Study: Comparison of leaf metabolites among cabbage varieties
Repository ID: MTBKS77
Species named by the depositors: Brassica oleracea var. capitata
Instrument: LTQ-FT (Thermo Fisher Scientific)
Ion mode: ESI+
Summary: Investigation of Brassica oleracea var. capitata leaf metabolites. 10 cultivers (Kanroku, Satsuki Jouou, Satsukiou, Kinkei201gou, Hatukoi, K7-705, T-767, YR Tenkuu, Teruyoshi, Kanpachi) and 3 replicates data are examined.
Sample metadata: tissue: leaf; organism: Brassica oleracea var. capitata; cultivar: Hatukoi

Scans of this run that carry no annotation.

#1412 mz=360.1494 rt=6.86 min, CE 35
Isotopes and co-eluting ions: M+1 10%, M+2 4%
198.0444 = 773
226.2293 = 621
228.0474 = 384
247.1194 = 999
270.0616 = 712
294.1255 = 212
324.8441 = 508
332.1399 = 729
350.7889 = 414
351.6546 = 599

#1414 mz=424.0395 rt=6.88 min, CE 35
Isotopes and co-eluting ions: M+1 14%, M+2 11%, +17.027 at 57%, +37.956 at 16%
193.1108 = 409
299.1464 = 74
343.9331 = 999
395.4751 = 252
406.1868 = 364

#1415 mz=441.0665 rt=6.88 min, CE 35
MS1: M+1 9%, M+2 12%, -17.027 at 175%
218.2596 = 247
298.3502 = 221
307.9979 = 182
310.2124 = 999
311.1815 = 171
312.1514 = 227
344.1484 = 388
367.8296 = 314
377.3367 = 280
412.9745 = 193

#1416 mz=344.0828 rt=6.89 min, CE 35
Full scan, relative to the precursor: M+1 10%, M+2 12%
132.0117 = 82
181.9956 = 999
311.0652 = 165
326.0312 = 43

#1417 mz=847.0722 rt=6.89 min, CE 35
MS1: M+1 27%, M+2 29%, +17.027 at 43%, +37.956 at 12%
318.2088 = 394
407.2772 = 346
487.9245 = 966
491.1086 = 830
544.0685 = 769
550.3779 = 620
599.5247 = 467
643.1811 = 999
810.8105 = 555
830.7116 = 936

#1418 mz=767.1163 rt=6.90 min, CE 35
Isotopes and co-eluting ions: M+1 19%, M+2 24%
217.8488 = 474
306.6648 = 138
308.2305 = 999
329.7783 = 344
379.8545 = 779
420.3918 = 195
459.7946 = 523
525.3243 = 132
651.8106 = 250
695.5583 = 474

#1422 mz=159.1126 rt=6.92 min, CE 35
113.1319 = 122
127.1616 = 59
131.0714 = 83
141.0717 = 999
142.0634 = 64

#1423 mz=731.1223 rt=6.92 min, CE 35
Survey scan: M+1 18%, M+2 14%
308.1718 = 896
346.6573 = 50
372.1066 = 43
412.4666 = 60
563.5555 = 48
650.7915 = 999
671.2391 = 60

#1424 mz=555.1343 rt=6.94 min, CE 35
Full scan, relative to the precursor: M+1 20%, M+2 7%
195.8905 = 240
324.8306 = 69
357.8119 = 470
384.0933 = 96
409.1883 = 76
436.8395 = 105
474.4950 = 999
476.2455 = 67
537.5897 = 256
538.2219 = 46

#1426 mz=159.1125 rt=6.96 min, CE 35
114.0396 = 34
127.1370 = 90
131.1409 = 82
141.0901 = 999
142.0552 = 53

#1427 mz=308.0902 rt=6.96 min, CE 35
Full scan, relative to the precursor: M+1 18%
162.1235 = 257
179.0599 = 999
233.0380 = 167
290.1933 = 49

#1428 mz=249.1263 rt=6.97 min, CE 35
118.1057 = 999
173.1880 = 51

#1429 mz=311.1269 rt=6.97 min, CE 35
164.1147 = 165
181.0329 = 593
182.1122 = 532
204.9223 = 155
244.9376 = 187
246.1108 = 140
247.0671 = 635
269.0253 = 253
283.1406 = 999
293.0906 = 169

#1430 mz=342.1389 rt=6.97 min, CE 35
144.1382 = 404
156.1721 = 54
213.2168 = 65
274.0739 = 675
295.9724 = 85
298.1326 = 57
306.0890 = 68
309.9634 = 999
313.9765 = 56
323.8950 = 171

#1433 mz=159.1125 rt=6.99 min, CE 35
97.0795 = 54
113.1296 = 50
127.0957 = 127
131.0810 = 120
141.1394 = 999
142.0943 = 74

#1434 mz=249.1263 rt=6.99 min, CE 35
86.0412 = 30
115.0312 = 345
117.1340 = 174
132.0858 = 37
173.0207 = 999
231.1062 = 110

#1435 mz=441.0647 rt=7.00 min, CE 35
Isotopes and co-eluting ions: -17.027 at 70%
179.1575 = 180
263.2007 = 168
302.1334 = 117
306.9459 = 918
312.1058 = 402
343.8611 = 203
377.1540 = 999
385.1126 = 167
423.2214 = 861
423.9311 = 221

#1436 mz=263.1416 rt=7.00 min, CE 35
118.1183 = 999
132.0262 = 86
146.1272 = 620
245.0616 = 92

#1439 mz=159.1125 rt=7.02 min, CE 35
77.0822 = 43
97.0294 = 47
103.1236 = 42
115.1069 = 65
117.0858 = 105
127.0962 = 133
131.1075 = 171
141.1354 = 999
142.1354 = 116

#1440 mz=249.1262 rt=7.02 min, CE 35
115.0336 = 82
118.1585 = 999
173.0464 = 230
231.1200 = 43

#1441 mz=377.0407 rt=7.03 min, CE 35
308.0352 = 387
308.9911 = 999

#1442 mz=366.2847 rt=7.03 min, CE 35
173.1692 = 63
204.0954 = 48
249.0588 = 999

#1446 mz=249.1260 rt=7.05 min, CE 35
101.0524 = 35
115.0271 = 183
118.1540 = 999
173.1433 = 613
230.9911 = 121

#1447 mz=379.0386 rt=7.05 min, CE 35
310.1421 = 456
311.0141 = 999

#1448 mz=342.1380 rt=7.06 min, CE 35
274.1296 = 393
280.2305 = 40
309.9427 = 999
314.1394 = 63
323.7180 = 52
325.1212 = 47
326.1277 = 50

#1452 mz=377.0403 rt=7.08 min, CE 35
307.9959 = 275
308.9594 = 999

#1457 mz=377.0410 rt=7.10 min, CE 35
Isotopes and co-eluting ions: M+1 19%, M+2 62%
308.1314 = 398
309.0159 = 999

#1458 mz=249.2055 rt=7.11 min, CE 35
101.0685 = 49
117.1365 = 139
173.0496 = 999
175.1093 = 80
230.9782 = 118

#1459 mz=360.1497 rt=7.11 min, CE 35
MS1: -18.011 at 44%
118.0656 = 266
198.1656 = 76
213.1272 = 121
270.1323 = 117
288.8881 = 81
306.9495 = 77
324.2395 = 437
324.8943 = 999
342.0107 = 381
342.8327 = 605

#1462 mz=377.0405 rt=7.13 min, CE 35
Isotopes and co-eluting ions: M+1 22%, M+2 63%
307.9884 = 345
308.9511 = 999
